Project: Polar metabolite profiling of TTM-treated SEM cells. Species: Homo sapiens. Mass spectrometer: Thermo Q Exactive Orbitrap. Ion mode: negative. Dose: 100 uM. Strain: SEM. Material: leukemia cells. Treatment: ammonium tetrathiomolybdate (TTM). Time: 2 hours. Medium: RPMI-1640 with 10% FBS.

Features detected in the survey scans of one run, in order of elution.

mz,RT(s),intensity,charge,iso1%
122.024,816,7.0e5,-,-
110.024,816,5.4e5,-,-
216.051,816,4.7e5,-,-
284.041,816,3.8e5,-,-
364.051,816,3.7e5,-,-
328.031,816,3.4e5,-,-
424.035,816,2.4e5,-,-
225.004,817,2.3e6,1,10
373.041,817,2.2e6,1,15
240.051,817,1.7e6,1,11
210.992,817,5.7e5,-,-
377.036,817,5.4e5,-,-
383.025,817,5.0e5,-,-
502.012,817,2.2e5,-,-
266.030,817,2.2e5,-,-
310.020,817,2.1e5,-,-
195.029,817,2.1e5,-,-
420.049,817,2.0e5,-,-
159.527,818,4.1e5,-,-
396.969,818,3.5e5,-,-
418.062,818,2.1e5,-,-
262.020,819,3.0e5,-,-
419.046,820,1.2e6,-,-
264.998,820,2.7e5,-,-
274.020,820,2.1e5,-,-
355.051,822,6.4e5,-,-
433.062,823,5.6e5,-,-
293.015,823,3.9e5,-,-
302.015,823,3.7e5,-,-
427.051,823,2.5e5,-,-
487.072,823,2.4e5,-,-
194.009,823,2.1e5,-,-
198.988,824,2.3e6,1,10
334.041,824,1.2e6,1,12
154.998,824,9.3e5,-,-
323.025,824,7.7e5,-,-
282.025,824,6.7e5,-,-
365.036,824,5.1e5,-,-
431.046,824,3.7e5,-,-
284.004,824,2.9e5,-,-
309.025,824,2.6e5,-,-
299.004,824,2.5e5,-,-
395.046,824,2.1e5,-,-
123.008,825,9.6e5,-,-
449.057,825,4.0e5,-,-
346.041,825,3.4e5,-,-
151.003,829,1.6e6,-,-
109.040,832,2.6e5,-,-
315.046,834,4.8e5,-,-
208.025,834,3.1e5,-,-
263.004,834,2.5e5,-,-
164.035,834,2.1e5,-,-
243.014,835,1.2e6,1,10
437.057,835,1.1e6,1,16
345.010,835,1.1e6,1,12
194.993,835,7.0e5,-,-
112.004,835,6.4e5,-,-
182.046,835,6.4e5,-,-
237.025,835,5.4e5,-,-
385.041,835,4.9e5,-,-
355.030,835,4.7e5,-,-
358.041,835,4.0e5,-,-
281.014,835,3.2e5,-,-
324.036,835,2.9e5,-,-
183.988,835,2.2e5,-,-
443.046,835,2.2e5,-,-
447.041,835,2.2e5,-,-
248.973,835,2.1e5,-,-
522.072,838,2.8e5,-,-
273.025,843,2.2e6,1,12
210.972,843,1.6e6,-,-
247.009,843,1.6e6,1,8
240.998,843,1.4e6,1,10
259.009,843,1.4e6,1,11
288.949,843,1.4e6,-,-
295.009,843,4.8e5,-,-
409.062,843,4.8e5,-,-
287.953,843,4.1e5,-,-
209.976,843,3.9e5,-,-
351.036,843,3.3e5,-,-
270.938,843,3.2e5,-,-
212.020,848,9.2e5,-,-
304.031,848,5.9e5,-,-
238.983,848,2.5e5,-,-
124.040,848,2.3e5,-,-
413.036,848,2.2e5,-,-
227.019,849,1.1e6,-,-
329.051,849,1.0e6,1,14
401.036,849,6.5e5,-,-
325.041,849,3.8e5,-,-
192.911,849,3.2e5,-,-
347.025,850,7.6e5,-,-
387.020,850,7.4e5,1,15
251.015,850,6.7e5,-,-
298.020,850,4.5e5,-,-
256.009,850,3.9e5,-,-
289.020,851,2.3e6,1,12
317.015,851,8.0e5,-,-
173.009,852,4.6e5,-,-
204.999,852,2.2e5,-,-
397.041,852,2.1e5,-,-
241.035,857,3.7e5,-,-
332.025,857,2.4e5,-,-
329.015,858,4.4e5,-,-
155.000,860,2.3e5,-,-
170.009,862,3.7e5,-,-
131.082,863,7.6e5,-,-
213.999,863,5.3e5,-,-
195.086,863,5.1e5,-,-
275.051,863,2.4e5,-,-
302.015,864,2.3e6,1,11
178.059,865,2.0e5,-,-
196.976,867,1.6e6,-,-
183.112,867,1.3e6,-,-
112.937,867,3.4e5,-,-
221.030,870,3.2e5,-,-
375.020,871,3.7e5,-,-
117.928,871,3.5e5,-,-
196.903,872,2.4e5,-,-
350.860,875,2.0e5,-,-
275.004,878,1.5e6,-,-
231.014,878,5.0e5,-,-
258.025,878,4.6e5,-,-
226.983,878,2.3e5,-,-
116.928,881,2.8e6,-,-
272.883,881,1.6e6,-,-
195.905,881,9.4e5,-,-
389.036,882,9.1e5,1,14
305.015,882,5.0e5,-,-
273.882,882,3.5e5,-,-
149.009,882,3.2e5,-,-
381.031,882,2.3e5,-,-
279.052,883,2.6e6,-,-
288.949,883,1.7e6,-,-
210.972,883,1.4e6,-,-
217.035,883,7.9e5,-,-
287.953,883,4.1e5,-,-
239.003,883,3.5e5,-,-
316.980,883,3.2e5,-,-
209.976,883,3.2e5,-,-
270.938,883,3.0e5,-,-
257.981,883,2.8e5,-,-
366.927,883,2.7e5,-,-
262.953,883,2.3e5,-,-
472.019,883,2.1e5,-,-
489.051,883,2.0e5,-,-
225.999,887,1.7e6,-,-
325.020,887,8.2e5,1,14
209.009,888,1.5e6,-,-
252.014,888,2.1e5,-,-
228.998,894,1.0e6,1,11
228.015,895,6.5e5,-,-
249.025,895,5.5e5,-,-
364.991,897,2.0e6,1,16
217.035,897,9.4e5,-,-
257.981,897,6.8e5,-,-
351.037,897,5.2e5,-,-
259.984,897,2.5e5,-,-
259.009,899,3.1e6,1,11
187.024,899,7.9e5,-,-
210.988,899,3.4e5,-,-
221.009,899,2.5e5,-,-
109.040,902,3.3e5,-,-
153.019,904,7.4e5,-,-
137.024,904,5.4e5,-,-
155.035,904,3.8e5,-,-
252.998,907,1.5e6,1,12
335.025,907,1.4e6,1,14
256.009,907,4.0e5,-,-
241.994,907,2.7e5,-,-
288.949,908,9.5e5,-,-
210.972,908,8.8e5,-,-
217.035,909,4.8e5,-,-
165.019,910,8.9e5,-,-
258.920,913,5.0e5,-,-
312.036,914,2.6e5,-,-
275.004,915,2.1e6,1,9
231.014,915,3.6e5,-,-
294.179,915,2.7e5,-,-
155.000,918,2.2e5,-,-
210.972,920,8.7e5,-,-
217.035,920,4.1e5,-,-
287.953,920,3.0e5,-,-
270.939,920,2.4e5,-,-
209.976,920,2.2e5,-,-
396.969,922,2.9e5,-,-
213.981,924,8.9e5,-,-
229.994,925,2.2e5,-,-
284.988,933,2.8e5,-,-
279.052,934,1.8e6,-,-
217.035,934,3.5e5,-,-
257.981,934,2.6e5,-,-
364.990,935,1.9e6,1,15
155.000,935,2.3e5,-,-
387.020,937,2.5e5,-,-
444.947,938,4.6e5,1,19
171.030,938,4.3e5,-,-
215.019,938,4.1e5,-,-
287.004,940,2.4e6,1,12
155.000,943,2.1e5,-,-
198.954,944,4.9e5,-,-
256.993,944,3.5e5,-,-
288.949,945,1.6e6,-,-
313.019,945,1.3e6,1,13
210.972,945,1.1e6,-,-
242.978,945,7.6e5,-,-
217.035,945,5.9e5,-,-
239.003,945,5.4e5,-,-
316.980,945,4.3e5,-,-
287.953,945,4.0e5,-,-
334.991,945,3.6e5,-,-
270.938,945,3.1e5,-,-
209.976,945,2.6e5,-,-
293.051,945,2.5e5,-,-
335.016,945,2.4e5,-,-
366.927,945,2.3e5,-,-
340.930,945,2.2e5,-,-
345.010,945,2.1e5,-,-
155.000,948,2.0e5,-,-
137.036,951,2.2e5,-,-
357.010,952,4.1e5,-,-
336.898,954,2.9e5,-,-
214.983,957,2.6e6,1,8
152.983,957,2.7e5,-,-
389.036,963,8.1e5,1,18
106.041,963,2.8e5,-,-
244.993,963,2.1e5,-,-
406.902,964,1.0e6,-,-
170.997,970,3.4e5,-,-
234.988,970,2.3e5,-,-
268.993,971,1.8e6,1,14
208.934,971,3.4e5,-,-
305.015,971,3.3e5,-,-
280.993,971,3.0e5,-,-
135.945,971,2.0e5,-,-
484.879,972,2.2e5,-,-
359.025,975,8.1e5,-,-
407.901,975,2.3e5,-,-
238.983,978,3.4e5,-,-
288.949,979,1.5e6,-,-
210.972,979,1.1e6,-,-
217.035,979,7.3e5,-,-
335.016,979,5.9e5,-,-
239.003,979,5.6e5,-,-
316.980,979,4.9e5,-,-
287.953,979,4.6e5,-,-
293.051,979,4.0e5,-,-
157.014,979,3.9e5,-,-
201.004,979,3.8e5,-,-
209.976,979,3.3e5,-,-
502.022,979,3.1e5,-,-
262.953,979,2.7e5,-,-
221.030,979,2.2e5,-,-
392.986,979,2.2e5,-,-
279.052,981,2.1e6,-,-
240.998,981,1.1e6,1,11
249.042,981,5.8e5,-,-
257.981,981,5.7e5,-,-
270.938,981,3.0e5,-,-
396.969,981,2.9e5,-,-
235.953,984,9.6e5,-,-
237.004,984,2.6e5,-,-
313.930,985,8.8e5,-,-
231.974,985,3.8e5,-,-
292.891,985,2.7e5,-,-
298.913,988,2.5e5,-,-
268.009,995,1.0e6,-,-
106.041,1000,3.1e5,-,-
288.949,1008,1.2e6,-,-
279.052,1008,1.2e6,-,-
210.972,1008,9.2e5,-,-
217.035,1008,4.8e5,-,-
335.016,1008,4.6e5,-,-
257.981,1008,4.5e5,-,-
309.063,1008,4.4e5,-,-
287.953,1008,3.5e5,-,-
293.051,1008,3.2e5,-,-
270.939,1008,2.3e5,-,-
157.014,1008,2.0e5,-,-
253.994,1009,2.7e5,-,-
154.947,1012,2.1e6,-,-
128.010,1012,2.1e5,-,-
194.939,1018,2.5e5,-,-
250.947,1019,3.4e5,-,-
88.988,1020,2.7e6,-,-
105.019,1020,2.4e6,-,-
210.972,1020,9.7e5,-,-
217.035,1020,5.2e5,-,-
239.003,1020,3.5e5,-,-
287.953,1020,2.8e5,-,-
334.991,1020,2.8e5,-,-
270.938,1020,2.7e5,-,-
262.953,1020,2.3e5,-,-
157.014,1020,2.2e5,-,-
155.947,1022,2.1e5,-,-
279.052,1028,1.2e6,-,-
309.063,1028,5.2e5,-,-
335.016,1028,4.8e5,-,-
293.051,1028,3.1e5,-,-
278.056,1028,3.1e5,-,-
249.042,1028,2.3e5,-,-
106.041,1030,4.5e5,-,-
257.981,1030,3.7e5,-,-
83.025,1030,2.5e5,-,-
328.925,1031,5.8e5,-,-
310.902,1032,2.8e5,-,-
166.054,1036,1.0e6,-,-
88.988,1038,3.4e6,-,-
210.972,1038,1.3e6,-,-
217.035,1038,1.2e6,-,-
288.949,1038,1.1e6,-,-
239.003,1038,5.7e5,-,-
316.981,1038,4.8e5,-,-
157.014,1038,4.3e5,-,-
209.976,1038,3.3e5,-,-
386.973,1038,3.2e5,-,-
201.051,1038,3.2e5,-,-
287.953,1038,2.8e5,-,-
270.938,1038,2.3e5,-,-
215.019,1038,2.1e5,-,-
105.019,1039,3.4e6,-,-
309.063,1039,3.3e6,-,-
335.016,1039,3.2e6,1,13
278.056,1039,1.7e6,-,-
257.981,1039,1.5e6,-,-
249.042,1039,1.3e6,-,-
274.000,1039,9.1e5,-,-
321.001,1039,8.7e5,-,-
293.051,1039,8.6e5,-,-
167.004,1039,6.4e5,-,-
397.963,1039,6.3e5,-,-
392.986,1039,5.4e5,-,-
259.984,1039,5.2e5,-,-
166.043,1039,4.7e5,-,-
201.004,1039,4.6e5,-,-
394.991,1039,3.7e5,-,-
165.996,1039,3.5e5,-,-
120.999,1039,3.3e5,-,-
247.045,1039,3.3e5,-,-
173.009,1039,3.3e5,-,-
276.987,1039,3.1e5,-,-
113.024,1039,2.8e5,-,-
394.986,1039,2.7e5,-,-
175.024,1039,2.7e5,-,-
187.025,1039,2.7e5,-,-
263.040,1039,2.7e5,-,-
106.041,1039,2.5e5,-,-
201.040,1039,2.5e5,-,-
231.051,1039,2.2e5,-,-
305.051,1039,2.2e5,-,-
138.985,1039,2.2e5,-,-
275.040,1039,2.2e5,-,-
231.014,1039,2.1e5,-,-
279.052,1046,2.2e6,-,-
335.016,1046,2.0e6,-,-
309.063,1046,1.1e6,-,-
288.949,1046,1.0e6,-,-
128.035,1046,9.7e5,-,-
210.972,1046,8.3e5,-,-
257.981,1046,6.0e5,-,-
217.035,1046,5.7e5,-,-
293.051,1046,5.0e5,-,-
316.981,1046,3.4e5,-,-
239.003,1046,3.4e5,-,-
166.043,1046,2.9e5,-,-
209.975,1046,2.7e5,-,-
120.999,1046,2.5e5,-,-
247.045,1046,2.1e5,-,-
252.998,1047,3.7e5,-,-
237.124,1049,7.9e5,-,-
239.140,1049,3.5e5,1,16
128.035,1050,1.0e6,-,-
121.029,1050,8.2e5,-,-
392.863,1051,2.3e5,1,22
335.016,1055,2.8e5,-,-
251.015,1057,6.4e5,-,-
174.954,1057,5.9e5,-,-
281.150,1057,3.1e5,-,-
293.175,1058,1.4e6,-,-
96.977,1058,3.8e5,-,-
233.924,1058,2.2e5,-,-
105.019,1061,2.2e6,-,-
309.063,1061,2.9e5,-,-
128.035,1062,1.0e6,-,-
138.019,1063,1.1e6,-,-
109.040,1064,4.1e5,-,-
106.041,1064,3.8e5,-,-
188.020,1064,3.2e5,-,-
172.970,1064,2.7e5,-,-
83.025,1064,2.0e5,-,-
335.016,1068,1.0e6,-,-
268.993,1068,5.3e5,-,-
210.972,1068,5.0e5,-,-
257.981,1068,4.5e5,-,-
217.035,1068,4.3e5,-,-
293.051,1068,3.0e5,-,-
165.092,1068,2.4e5,-,-
173.957,1070,8.5e5,-,-
232.924,1075,1.5e6,-,-
106.041,1077,6.5e5,-,-
